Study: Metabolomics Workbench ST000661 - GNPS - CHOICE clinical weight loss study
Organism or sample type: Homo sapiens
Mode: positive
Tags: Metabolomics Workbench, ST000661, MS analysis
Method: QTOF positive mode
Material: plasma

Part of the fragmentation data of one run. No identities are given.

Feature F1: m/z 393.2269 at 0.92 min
{149.0242   16%; 219.1738   5%; 302.1895   8%; 337.0262   4%; 376.2602   100%}

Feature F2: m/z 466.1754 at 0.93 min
{337.0214   33%; 393.0857   100%; 406.1690   6%; 449.1490   81%; 466.1735   20%}

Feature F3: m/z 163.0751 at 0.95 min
{51.0278   6%; 53.0457   4%; 77.0402   43%; 105.0349   92%; 163.0735   100%}

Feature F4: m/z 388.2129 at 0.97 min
{163.0766   8%; 175.0158   25%; 195.0368   12%; 259.0783   12%; 315.1344   87%; 328.0041   5%; 371.0984   5%; 371.1962   100%; 388.2118   35%}

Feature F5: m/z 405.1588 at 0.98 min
{175.0158   21%; 195.0386   21%; 227.0452   5%; 293.0374   32%; 349.0946   100%; 349.1213   4%; 405.1591   74%}

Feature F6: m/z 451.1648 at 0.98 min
{117.0063   2%; 135.0210   3%; 147.0192   5%; 165.0324   4%; 165.0489   2%; 175.0166   14%; 181.0291   3%; 227.0441   4%; 275.0696   3%; 313.1155   4%; 331.1288   27%; 331.1513   3%; 369.1797   3%; 377.0942   25%; 387.1921   20%; 390.9698   6%; 395.1010   57%; 433.1484   13%; 451.1642   100%}

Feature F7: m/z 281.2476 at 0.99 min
{69.0736   19%; 81.0717   12%; 84.0833   8%; 98.9781   9%; 100.9873   5%; 113.0680   19%; 121.1039   5%; 127.0878   58%; 127.1072   35%; 133.1007   16%; 149.0260   27%; 155.0780   11%; 161.0952   34%; 165.1658   17%; 175.1476   18%; 197.1049   25%; 221.1570   7%; 263.2368   33%; 281.2458   100%}

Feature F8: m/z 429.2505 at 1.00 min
{59.0644   35%; 195.0347   31%; 235.0621   21%; 236.9344   5%; 268.9551   11%; 309.0255   6%; 311.0038   9%; 369.0539   3%; 369.0674   7%; 371.0515   81%; 371.0877   3%; 387.1447   7%; 429.2527   100%}

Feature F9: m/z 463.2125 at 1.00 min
{59.0642   24%; 59.0738   5%; 104.1077   3%; 116.9641   3%; 147.0223   4%; 147.0839   4%; 195.0332   18%; 227.0177   6%; 257.0289   4%; 346.1430   3%; 383.9650   3%; 433.1858   10%; 444.9900   9%; 446.1275   3%; 463.2086   100%}

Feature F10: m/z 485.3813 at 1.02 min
{217.0167   11%; 263.2405   4%; 381.1272   54%; 404.3554   39%; 404.3768   17%; 414.3480   46%; 424.9827   21%; 425.1339   26%; 432.3603   100%; 450.3746   66%; 468.3532   22%; 468.3776   23%; 485.3855   18%}

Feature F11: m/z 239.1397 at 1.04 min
{59.0591   9%; 68.0295   2%; 84.0444   3%; 84.0836   7%; 84.0949   3%; 85.0427   6%; 105.0359   27%; 110.0214   15%; 116.9694   12%; 117.9716   2%; 127.0530   21%; 127.0881   10%; 128.0368   2%; 152.0725   7%; 155.0551   9%; 157.0287   7%; 163.0743   25%; 169.1062   8%; 170.0844   2%; 180.9784   8%; 197.0911   15%; 197.0989   6%; 197.1100   4%; 239.1423   100%}

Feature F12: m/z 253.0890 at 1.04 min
{59.0636   46%; 114.9525   4%; 116.9681   87%; 134.9804   6%; 195.0359   100%; 253.0892   9%}

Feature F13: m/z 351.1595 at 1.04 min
{127.0881   6%; 193.0632   56%; 195.0361   7%; 202.0799   5%; 221.0912   6%; 231.0815   21%; 232.9855   8%; 233.0539   6%; 233.0609   18%; 249.0882   21%; 259.0719   26%; 277.0872   100%; 277.1119   4%; 295.0921   9%; 351.1632   32%}

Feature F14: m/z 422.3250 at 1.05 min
{57.0365   1%; 60.0843   1%; 81.0742   1%; 85.0303   5%; 95.0903   1%; 116.9684   5%; 149.0208   1%; 175.0178   1%; 191.1479   1%; 195.0375   10%; 227.0569   1%; 258.0187   2%; 287.1407   1%; 293.0311   4%; 293.1947   1%; 339.1776   2%; 349.0929   9%; 363.2594   3%; 377.2557   1%; 381.1235   2%; 381.1411   2%; 381.2403   1%; 405.1530   12%; 405.2580   2%; 422.3268   100%}

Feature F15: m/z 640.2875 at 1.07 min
{104.1068   12%; 195.0345   5%; 341.1640   6%; 341.1890   9%; 461.1802   7%; 477.1697   9%; 524.2363   4%; 524.2587   19%; 580.2635   26%; 580.2905   10%; 640.2908   100%}

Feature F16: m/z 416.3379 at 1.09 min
{85.0299   7%; 145.0479   4%; 203.1332   2%; 304.2003   8%; 305.2271   1%; 371.1977   6%; 416.3386   100%}

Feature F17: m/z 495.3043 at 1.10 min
{86.0980   4%; 104.1095   17%; 184.0740   100%; 185.0781   18%; 195.0320   13%; 217.0182   46%; 301.1429   42%; 312.2563   5%; 316.0679   7%; 477.3191   10%}

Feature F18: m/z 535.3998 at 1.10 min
{59.0674   29%; 59.0712   17%; 195.0350   62%; 256.9628   24%; 391.2842   15%; 407.2723   30%; 450.1573   95%; 499.3790   100%; 499.3922   50%}

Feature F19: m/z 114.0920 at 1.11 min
{55.0205   3%; 55.0555   5%; 69.0758   11%; 79.0576   10%; 96.0855   17%; 114.0920   100%}

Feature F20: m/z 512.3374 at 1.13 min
{60.0853   1%; 104.1101   6%; 125.0003   2%; 127.0333   1%; 184.0733   20%; 363.2836   2%; 390.9759   1%; 411.1502   2%; 411.1788   1%; 468.3597   17%; 468.3878   6%; 494.3135   4%; 494.3503   3%; 512.3358   100%}

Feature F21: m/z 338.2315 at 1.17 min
{59.0617   27%; 59.0678   11%; 60.0844   59%; 84.0831   47%; 116.9694   39%; 126.0890   8%; 212.1421   11%; 236.9777   22%; 280.1938   12%; 338.2320   100%}

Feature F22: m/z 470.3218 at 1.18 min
{85.0324   10%; 93.0770   5%; 389.3352   13%; 389.3490   49%; 411.2475   7%; 417.3414   11%; 435.3456   22%; 435.3583   11%; 453.3538   15%; 470.3201   100%}

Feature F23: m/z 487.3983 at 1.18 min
{135.1152   28%; 146.8905   39%; 232.9871   12%; 281.2431   41%; 301.2085   14%; 426.9994   100%; 427.0240   100%; 434.3846   17%}

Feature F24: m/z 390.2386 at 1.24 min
{116.9688   54%; 117.9726   15%; 134.9776   6%; 195.0358   96%; 196.0389   100%; 306.1835   12%; 372.0585   31%; 390.2404   32%}

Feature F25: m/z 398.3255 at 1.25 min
{60.0813   1%; 79.0573   1%; 81.0717   1%; 85.0304   12%; 121.1032   2%; 128.1096   1%; 135.1205   1%; 144.1071   1%; 149.0222   1%; 237.2238   2%; 339.2497   4%; 398.3263   100%}

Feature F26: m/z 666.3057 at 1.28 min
{104.1107   5%; 367.1904   2%; 367.2035   8%; 455.1817   2%; 503.1851   15%; 547.2117   6%; 550.2637   16%; 606.2897   43%; 666.3068   100%}

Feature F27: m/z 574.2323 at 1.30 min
{83.0543   2%; 117.0117   1%; 135.0230   1%; 147.0207   2%; 176.0111   15%; 184.0720   2%; 185.0794   1%; 186.0806   1%; 204.0418   12%; 211.0498   2%; 274.0847   3%; 322.0272   2%; 323.1811   3%; 353.1852   2%; 353.1935   1%; 368.0657   23%; 574.2363   100%}

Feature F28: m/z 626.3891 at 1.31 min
{104.1083   5%; 184.0732   10%; 550.3270   5%; 566.3051   5%; 568.3397   100%; 626.3857   9%}

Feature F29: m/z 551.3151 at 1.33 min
{71.0787   1%; 86.0967   2%; 104.1099   11%; 125.0020   1%; 133.1204   1%; 161.0236   1%; 163.0148   1%; 184.0736   17%; 240.1016   1%; 319.1939   3%; 337.2690   2%; 343.1956   4%; 455.1875   1%; 455.1966   3%; 479.1885   9%; 492.2790   4%; 502.2613   1%; 502.3340   10%; 520.3285   2%; 521.7731   5%; 526.2755   1%; 526.3307   7%; 533.4123   2%; 551.3149   100%}

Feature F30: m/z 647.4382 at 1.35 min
{104.1083   20%; 184.0709   2%; 217.0205   6%; 483.2428   2%; 503.3304   2%; 542.3434   3%; 550.3109   4%; 558.2814   2%; 629.2819   2%; 647.4419   100%}

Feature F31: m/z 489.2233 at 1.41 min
{59.0644   100%; 279.1012   12%; 294.9951   6%; 383.1797   10%; 429.0196   20%; 489.2299   79%}

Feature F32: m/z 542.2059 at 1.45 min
{104.1086   1%; 147.0201   1%; 147.1169   2%; 159.0804   1%; 161.9975   2%; 187.0383   1%; 215.1452   2%; 223.0523   7%; 241.0627   2%; 271.2062   3%; 279.1145   4%; 290.0793   1%; 297.1266   5%; 326.0212   1%; 335.1789   4%; 337.2708   1%; 353.1888   2%; 353.2076   1%; 354.0542   3%; 384.0378   1%; 384.0530   1%; 430.0802   6%; 440.1000   1%; 440.1360   1%; 483.2487   11%; 486.1479   18%; 540.5982   1%; 542.2081   100%}

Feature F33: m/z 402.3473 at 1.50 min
{60.0888   2%; 85.0321   11%; 86.0364   4%; 87.0358   4%; 184.0798   2%; 195.0418   3%; 198.9822   1%; 240.0978   5%; 290.0660   6%; 295.1924   3%; 295.2131   3%; 301.1992   10%; 301.2209   4%; 334.1879   1%; 342.2710   1%; 342.3015   2%; 384.2751   2%; 385.2574   2%; 402.3505   100%}

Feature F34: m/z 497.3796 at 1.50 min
{125.0003   5%; 184.0735   100%; 185.0765   31%; 479.3321   7%}

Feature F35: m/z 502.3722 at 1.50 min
{89.0623   3%; 121.0656   4%; 133.0858   4%; 135.0763   2%; 165.0911   4%; 177.1122   4%; 184.0754   3%; 209.1156   2%; 221.1291   2%; 232.9816   9%; 247.2047   6%; 291.2312   8%; 313.2710   6%; 359.2065   12%; 361.2763   5%; 443.2743   16%; 461.1886   18%; 484.2848   5%; 485.3456   42%; 500.7542   3%; 502.3675   100%}

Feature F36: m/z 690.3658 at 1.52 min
{184.0737   27%; 478.3290   4%; 496.3391   100%; 690.3669   22%}

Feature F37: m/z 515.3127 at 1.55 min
{86.0999   1%; 104.1081   13%; 136.9323   1%; 162.9476   3%; 184.0752   2%; 240.1003   3%; 242.9120   1%; 290.9348   1%; 295.1992   1%; 296.0533   1%; 313.2764   5%; 316.9543   1%; 346.0121   1%; 419.1833   2%; 419.2039   1%; 419.2570   2%; 431.1880   5%; 475.2151   2%; 476.7712   1%; 478.2649   3%; 478.3301   17%; 485.7758   5%; 496.3355   1%; 511.1557   1%; 515.3146   100%}

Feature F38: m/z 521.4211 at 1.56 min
{104.1089   31%; 105.1136   8%; 124.9998   4%; 184.0743   72%; 185.0738   22%; 223.1685   6%; 279.2284   4%; 316.2880   12%; 375.3545   10%; 377.0909   8%; 391.3574   13%; 405.1250   7%; 417.1940   5%; 457.3937   4%; 461.2015   23%; 461.2449   5%; 461.2582   10%; 462.2595   56%; 465.1798   10%; 467.3928   6%; 478.3356   4%; 479.2076   5%; 485.4014   17%; 503.3296   21%; 503.3557   7%; 503.4073   44%; 519.6689   4%; 521.4223   100%}

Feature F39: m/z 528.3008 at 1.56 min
{81.0719   4%; 104.1083   5%; 105.0681   5%; 147.1176   6%; 184.0720   12%; 192.9605   4%; 313.2535   11%; 313.2809   11%; 339.2875   15%; 356.2939   27%; 387.2716   13%; 387.2940   100%; 427.0134   5%; 469.2793   14%; 478.3320   45%; 492.1880   11%}

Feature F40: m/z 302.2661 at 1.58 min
{58.0689   2%; 102.0935   16%; 120.1026   3%; 227.1997   49%; 260.9618   2%; 267.1950   8%; 285.2059   2%; 302.2703   100%}

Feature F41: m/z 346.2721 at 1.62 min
{79.0700   1%; 98.9846   1%; 141.1013   5%; 157.1033   4%; 196.0393   4%; 210.0185   8%; 240.0238   9%; 245.1517   4%; 258.0453   5%; 285.9951   7%; 302.0323   17%; 346.2750   100%}

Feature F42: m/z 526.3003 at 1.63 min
{104.1048   29%; 184.0753   100%; 185.0774   14%; 263.1392   9%; 370.1732   5%; 474.7499   12%; 478.2849   23%; 485.2808   6%; 485.3072   29%; 526.3079   99%}

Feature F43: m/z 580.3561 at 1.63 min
{184.0733   51%; 464.2918   2%; 522.3533   34%; 580.3588   100%}

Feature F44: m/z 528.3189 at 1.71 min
{86.0992   1%; 104.1082   12%; 161.0198   2%; 162.9466   2%; 184.0718   3%; 232.9821   2%; 240.1025   2%; 313.2743   3%; 316.9586   1%; 321.2091   1%; 339.2850   7%; 345.2990   1%; 387.2914   5%; 425.2593   3%; 427.0149   1%; 431.1898   2%; 457.2076   5%; 469.2924   30%; 478.3259   5%; 487.2131   8%; 487.3015   4%; 498.7853   3%; 498.8046   2%; 504.2737   1%; 504.3454   7%; 510.2946   3%; 526.6420   3%; 528.3215   100%}

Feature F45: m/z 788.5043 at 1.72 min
{104.1083   2%; 184.0738   4%; 195.0367   1%; 236.9827   1%; 431.1930   2%; 475.2127   1%; 478.2617   2%; 490.0929   2%; 518.3228   1%; 528.3459   1%; 534.2844   2%; 544.3383   1%; 594.3172   1%; 594.3774   14%; 602.3201   1%; 625.2234   1%; 639.2277   1%; 647.2432   1%; 728.3132   15%; 730.4691   3%; 752.4543   2%; 786.0103   1%; 788.5104   100%}

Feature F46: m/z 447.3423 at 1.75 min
{59.0643   6%; 116.9689   7%; 195.0356   75%; 195.0523   10%; 253.0882   49%; 253.1829   8%; 263.2016   4%; 280.6941   4%; 319.2589   5%; 327.2270   8%; 343.1817   5%; 389.0656   12%; 401.3482   8%; 411.3303   40%; 429.3336   16%; 429.3500   8%; 447.3447   100%}

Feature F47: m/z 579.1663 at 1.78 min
{117.0111   13%; 223.0527   3%; 279.1144   5%; 335.1793   5%; 433.1563   4%; 549.1578   53%; 579.1673   100%}

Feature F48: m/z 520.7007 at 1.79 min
{86.1005   14%; 124.9958   13%; 184.0737   100%; 229.0023   6%; 502.3316   21%; 502.3955   86%}

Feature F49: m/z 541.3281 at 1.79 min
{104.1090   12%; 125.0011   4%; 162.9466   2%; 166.0690   1%; 184.0726   23%; 184.0939   2%; 192.9635   2%; 195.0305   2%; 240.0971   3%; 286.9377   1%; 316.9494   3%; 321.2093   2%; 339.2861   7%; 346.9603   1%; 445.1967   6%; 457.2022   10%; 459.1753   2%; 481.2122   2%; 499.2151   2%; 500.2131   4%; 504.2652   2%; 504.3191   3%; 504.3458   17%; 511.7894   10%; 541.3277   100%}

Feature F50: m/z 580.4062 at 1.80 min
{184.0741   14%; 504.3446   5%; 522.3553   100%; 580.4049   11%}

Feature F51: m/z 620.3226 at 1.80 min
{104.1075   4%; 104.1231   1%; 162.9474   2%; 184.0735   8%; 222.9685   1%; 236.9801   1%; 321.2081   2%; 441.2100   1%; 445.2025   4%; 457.2007   3%; 457.2215   1%; 501.2316   3%; 504.2739   6%; 504.3160   1%; 521.2473   1%; 560.2155   3%; 560.3007   12%; 618.3810   1%; 620.3214   100%}
